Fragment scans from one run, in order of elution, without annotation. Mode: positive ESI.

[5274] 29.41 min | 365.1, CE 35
strong (>30%): 248.8 320.6 348.0
medium (5-30%): 230.9 303.1 319.9 349.1
weak (<5%): 127.0 145.0 231.9 249.9 319.1 321.8

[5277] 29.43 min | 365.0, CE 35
strong (>30%): 248.9 320.6 348.1
medium (5-30%): 230.9 248.3 303.2 319.7 321.7 347.5 349.2
weak (<5%): 126.9 232.0 249.8

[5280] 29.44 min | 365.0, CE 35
strong (>30%): 248.9 320.6 348.0
medium (5-30%): 230.9 248.2 320.0 321.9 349.1
weak (<5%): 127.0 249.8 303.2

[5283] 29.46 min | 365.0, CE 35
strong (>30%): 248.8 320.7 348.1
medium (5-30%): 230.9 320.0 349.2
weak (<5%): 126.9 249.8 303.1

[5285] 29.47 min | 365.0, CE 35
strong (>30%): 248.8 320.6 348.1
medium (5-30%): 230.8 320.0 321.7 349.2
weak (<5%): 126.9 232.0 249.9 303.0

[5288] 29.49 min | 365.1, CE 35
strong (>30%): 248.9 320.6 348.1
medium (5-30%): 230.9 248.2 249.9 321.8 349.2
weak (<5%): 127.0 232.0 303.0 319.8

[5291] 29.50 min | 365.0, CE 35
strong (>30%): 248.9 320.7 348.0
medium (5-30%): 230.9 248.2 303.1 320.0 321.7 349.2
weak (<5%): 127.0 232.0 250.0

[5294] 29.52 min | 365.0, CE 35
strong (>30%): 248.8 320.6 348.0
medium (5-30%): 230.9 319.8 349.1
weak (<5%): 104.9 126.9 249.9 303.1 321.8

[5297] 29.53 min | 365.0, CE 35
strong (>30%): 230.8 248.9 320.6 348.1
medium (5-30%): 248.3 321.7 349.2
weak (<5%): 105.0 127.1 231.9 249.9 303.1 319.1

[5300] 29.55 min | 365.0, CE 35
strong (>30%): 248.9 320.7 348.1
medium (5-30%): 230.9 248.3 320.0 349.2
weak (<5%): 127.1 250.0 303.1 321.6

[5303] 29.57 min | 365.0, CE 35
strong (>30%): 248.8 320.6 348.0
medium (5-30%): 230.8 349.1
weak (<5%): 105.0 127.0 249.9 303.2 319.6 321.8

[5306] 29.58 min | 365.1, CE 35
strong (>30%): 248.9 320.7 348.1
medium (5-30%): 231.1 248.3 250.0 319.9 349.3
weak (<5%): 126.9 230.4 303.2 321.8 346.8

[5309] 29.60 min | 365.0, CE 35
strong (>30%): 248.8 320.7 348.1
medium (5-30%): 230.9 303.2 320.0 349.2
weak (<5%): 127.1 249.8 321.7

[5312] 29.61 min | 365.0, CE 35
strong (>30%): 248.9 320.5 348.1
medium (5-30%): 230.9 349.1
weak (<5%): 127.0 249.9 303.2 319.0 321.7

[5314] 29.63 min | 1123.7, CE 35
strong (>30%): 1065.6 1066.6
medium (5-30%): 994.6 1067.7 1105.7 1106.7 1107.7
weak (<5%): 863.5 898.6 995.6 1037.6 1038.7 1095.8 1096.7

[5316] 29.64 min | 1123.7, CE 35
strong (>30%): 1065.6 1066.6
medium (5-30%): 994.7 1067.6 1105.7 1106.6 1107.7
weak (<5%): 863.3 995.7 1037.7 1038.7 1095.8

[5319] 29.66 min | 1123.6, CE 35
strong (>30%): 1065.6 1066.7
medium (5-30%): 994.6 1067.8 1105.6 1106.7
weak (<5%): 863.4 995.6 1037.7 1038.7 1095.7 1096.7 1107.7

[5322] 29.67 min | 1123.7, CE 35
strong (>30%): 1065.6 1066.6
medium (5-30%): 994.6 1067.8 1105.6 1106.7
weak (<5%): 863.6 864.5 995.6 1037.6 1038.6 1095.7 1107.7

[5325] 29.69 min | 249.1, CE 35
strong (>30%): 115.0 173.0
medium (5-30%): 101.0 117.0 174.1 175.1 230.9

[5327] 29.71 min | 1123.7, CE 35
strong (>30%): 1065.6 1066.6
medium (5-30%): 994.6 1067.7 1105.7 1106.6
weak (<5%): 863.3 898.5 995.6 1037.6 1038.7 1095.7 1107.7

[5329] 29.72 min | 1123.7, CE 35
strong (>30%): 1065.6 1066.6
medium (5-30%): 994.6 1067.6 1105.7 1106.6 1107.7
weak (<5%): 863.4 995.5 996.5 1037.6 1038.7 1095.6

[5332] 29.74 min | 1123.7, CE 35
strong (>30%): 1065.7 1066.7
medium (5-30%): 994.6 1067.7 1105.7 1106.7 1107.8
weak (<5%): 995.5 1037.6 1038.7 1095.7 1096.7

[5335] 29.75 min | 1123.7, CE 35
strong (>30%): 1065.7 1066.6
medium (5-30%): 994.6 1067.6 1095.6 1105.7 1106.7 1107.8
weak (<5%): 863.6 995.5 1037.6 1038.5 1096.7

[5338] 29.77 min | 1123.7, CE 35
strong (>30%): 1065.6 1066.6
medium (5-30%): 994.6 995.6 1067.7 1105.6 1106.7 1107.7
weak (<5%): 1037.7 1038.7 1095.7

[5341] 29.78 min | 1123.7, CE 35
strong (>30%): 1065.6 1066.6
medium (5-30%): 994.6 1067.6 1105.7 1106.7 1107.7
weak (<5%): 898.7 995.5 1037.7 1038.7 1095.7

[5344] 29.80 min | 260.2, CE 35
strong (>30%): 98.0
medium (5-30%): 98.9 242.1
weak (<5%): 140.0 243.2

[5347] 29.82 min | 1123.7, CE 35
strong (>30%): 1065.6 1066.7
medium (5-30%): 994.6 1067.7 1105.7 1106.7 1107.6
weak (<5%): 995.6 1037.7 1095.7

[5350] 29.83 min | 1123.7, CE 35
strong (>30%): 1065.6 1066.6
medium (5-30%): 994.6 1067.6 1105.7 1106.6 1107.7
weak (<5%): 863.5 898.6 995.7 1037.7 1038.7 1095.6 1096.6

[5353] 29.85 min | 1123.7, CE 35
strong (>30%): 1065.7 1066.6
medium (5-30%): 994.6 1067.8 1105.7 1106.7 1107.8
weak (<5%): 863.5 864.6 995.7 1037.7 1038.7 1095.6 1096.8

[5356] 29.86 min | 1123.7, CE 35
strong (>30%): 1065.6 1066.6
medium (5-30%): 994.6 1067.7 1105.6 1106.7 1107.7
weak (<5%): 863.6 995.5 1037.6 1095.7

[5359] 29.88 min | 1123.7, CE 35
strong (>30%): 1065.6 1066.7
medium (5-30%): 994.5 1067.6 1105.7 1106.7
weak (<5%): 898.5 995.5 1037.7 1038.7 1095.6 1096.7 1107.7

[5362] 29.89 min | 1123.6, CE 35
strong (>30%): 1065.6 1066.6
medium (5-30%): 994.6 1067.7 1105.6 1106.7 1107.7
weak (<5%): 995.6 1037.6 1038.7 1061.8 1095.7

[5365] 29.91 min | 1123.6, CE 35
strong (>30%): 1065.7 1066.7
medium (5-30%): 994.6 995.6 1067.8 1105.8 1106.7 1107.6
weak (<5%): 863.5 1037.7 1038.7 1095.7

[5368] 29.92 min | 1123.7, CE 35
strong (>30%): 1065.6 1066.6
medium (5-30%): 994.5 1067.7 1105.7 1106.6 1107.7
weak (<5%): 863.5 995.5 1037.7 1038.6 1095.8 1096.7

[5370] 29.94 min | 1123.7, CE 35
strong (>30%): 1065.7 1066.7
medium (5-30%): 994.6 995.6 1067.8 1105.7 1106.7
weak (<5%): 863.5 1037.7 1038.6 1095.6 1107.6

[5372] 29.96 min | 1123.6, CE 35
strong (>30%): 1065.6 1066.6
medium (5-30%): 994.6 1067.7 1105.6 1106.7
weak (<5%): 863.5 898.7 995.5 1037.7 1038.7 1095.6 1107.7

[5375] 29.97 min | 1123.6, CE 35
strong (>30%): 1065.7 1066.7
medium (5-30%): 994.6 1067.7 1105.7 1106.7 1107.8
weak (<5%): 863.4 898.6 995.6 1037.7 1038.7 1095.7 1096.7

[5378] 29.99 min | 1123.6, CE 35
strong (>30%): 1065.7 1066.6
medium (5-30%): 994.5 995.5 1067.7 1105.7 1106.6
weak (<5%): 863.4 1037.6 1038.6 1095.7 1096.8 1107.7

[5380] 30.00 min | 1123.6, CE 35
strong (>30%): 1065.7 1066.6
medium (5-30%): 994.5 1067.7 1105.7 1106.7
weak (<5%): 863.5 898.6 995.5 1037.6 1038.6 1095.7 1107.8

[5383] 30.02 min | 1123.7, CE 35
strong (>30%): 1065.7 1066.6
medium (5-30%): 994.6 1067.6 1105.7 1106.7 1107.8
weak (<5%): 863.7 995.6 1037.7 1038.7 1039.7 1095.6

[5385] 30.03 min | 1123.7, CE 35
strong (>30%): 1065.7 1066.7
medium (5-30%): 994.6 1067.6 1105.7 1106.7 1107.8
weak (<5%): 863.6 995.6 1037.6 1038.6 1095.7 1096.7

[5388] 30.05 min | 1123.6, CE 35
strong (>30%): 1065.6 1066.6
medium (5-30%): 994.6 1067.6 1105.6 1106.7
weak (<5%): 863.5 898.6 995.6 1037.6 1095.7 1096.7 1107.8

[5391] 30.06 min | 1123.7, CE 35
strong (>30%): 1065.6 1066.6
medium (5-30%): 994.6 1067.7 1105.6 1106.7
weak (<5%): 995.5 1037.6 1038.7 1095.7 1096.7 1107.9

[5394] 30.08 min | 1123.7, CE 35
strong (>30%): 1065.6 1066.7
medium (5-30%): 994.5 1067.7 1105.6 1106.7 1107.7
weak (<5%): 863.5 995.6 1037.7 1038.7 1095.6 1096.7

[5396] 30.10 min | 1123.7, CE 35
strong (>30%): 1065.6 1066.6
medium (5-30%): 994.6 995.6 1037.6 1067.6 1105.7 1106.7 1107.6
weak (<5%): 863.6 898.6 1038.7 1095.6 1096.6

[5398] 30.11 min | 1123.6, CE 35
strong (>30%): 1065.7 1066.7
medium (5-30%): 994.5 1067.8 1105.7 1106.7 1107.7
weak (<5%): 863.5 995.7 1037.6 1038.7 1095.7

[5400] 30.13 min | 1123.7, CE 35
strong (>30%): 1065.7 1066.6
medium (5-30%): 994.6 1067.6 1105.7 1106.7 1107.7
weak (<5%): 863.3 995.5 1037.6 1038.6 1095.6 1096.7

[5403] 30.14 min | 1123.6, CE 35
strong (>30%): 1065.6 1066.6
medium (5-30%): 994.6 1067.7 1105.6 1106.7
weak (<5%): 863.5 898.5 995.6 1037.6 1038.5 1095.7 1096.8 1107.7

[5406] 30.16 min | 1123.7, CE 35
strong (>30%): 1065.6 1066.6
medium (5-30%): 994.6 1067.7 1105.7 1106.7
weak (<5%): 863.4 995.6 1037.7 1095.6 1107.7

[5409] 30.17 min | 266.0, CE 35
strong (>30%): 249.0

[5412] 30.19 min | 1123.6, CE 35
strong (>30%): 1065.7 1066.7
medium (5-30%): 994.7 1067.7 1105.7 1106.7
weak (<5%): 863.6 995.7 1037.7 1095.7 1096.7 1107.6

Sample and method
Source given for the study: Lotus japonicus
Instrument: LTQ-FT (Thermo Fisher Scientific)
Run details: organism: Lotus japonicus; ecotype: MG-20; tissue: flower
Title: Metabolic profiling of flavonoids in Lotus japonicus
